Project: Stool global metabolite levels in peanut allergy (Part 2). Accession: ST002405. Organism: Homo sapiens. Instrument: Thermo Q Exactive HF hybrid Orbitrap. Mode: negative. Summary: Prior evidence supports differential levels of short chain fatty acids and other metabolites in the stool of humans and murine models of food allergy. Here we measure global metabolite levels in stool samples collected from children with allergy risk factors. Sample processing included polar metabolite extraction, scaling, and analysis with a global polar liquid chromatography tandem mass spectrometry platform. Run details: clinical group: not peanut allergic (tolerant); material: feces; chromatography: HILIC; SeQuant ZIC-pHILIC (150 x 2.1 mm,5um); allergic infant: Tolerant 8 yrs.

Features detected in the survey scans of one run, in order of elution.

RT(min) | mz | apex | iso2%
17.56 | 131.082 | 2.5e6 | 1
19.32 | 145.097 | 2.3e7 | -
19.32 | 146.965 | 8.3e5 | -
19.32 | 229.080 | 4.9e5 | -
19.34 | 185.090 | 4.9e5 | -
19.54 | 112.985 | 7.5e5 | -
20.35 | 173.104 | 8.6e5 | -
20.39 | 183.112 | 4.3e5 | -
24.89 | 90.970 | 1.1e6 | -
26.22 | 400.868 | 3.5e5 | -
26.26 | 228.932 | 6.7e5 | -
26.33 | 100.984 | 6.7e6 | -
26.33 | 144.975 | 3.6e6 | -
26.33 | 188.939 | 1.3e6 | -
26.33 | 162.959 | 1.0e6 | -
26.37 | 166.957 | 2.0e6 | -
26.37 | 122.967 | 1.7e6 | -
26.37 | 184.967 | 1.1e6 | -
27.13 | 94.992 | 5.2e5 | -
27.46 | 138.941 | 8.3e5 | -
27.51 | 182.931 | 1.4e6 | -
27.54 | 118.957 | 1.1e6 | -
27.63 | 95.985 | 4.8e6 | 4
27.63 | 298.861 | 2.0e6 | 17
27.63 | 220.887 | 1.8e6 | -
27.63 | 141.973 | 4.0e5 | -
27.63 | 360.862 | 3.6e5 | -
27.65 | 398.817 | 6.9e5 | -
27.67 | 436.773 | 6.8e5 | 30
27.69 | 160.949 | 2.4e7 | 6
27.69 | 198.905 | 1.0e7 | 12
27.69 | 236.861 | 9.0e6 | 18
27.69 | 139.975 | 8.4e6 | -
27.69 | 260.906 | 3.6e6 | -
27.69 | 72.969 | 2.9e6 | -
27.69 | 216.915 | 9.9e5 | 11
27.69 | 262.904 | 3.7e5 | -
27.71 | 116.958 | 2.1e7 | -
27.71 | 154.915 | 3.8e6 | -
27.71 | 177.931 | 3.5e5 | -
27.73 | 336.817 | 2.4e6 | 23
27.73 | 118.957 | 1.4e6 | -
27.75 | 292.827 | 5.7e5 | -
27.75 | 320.843 | 3.5e5 | -
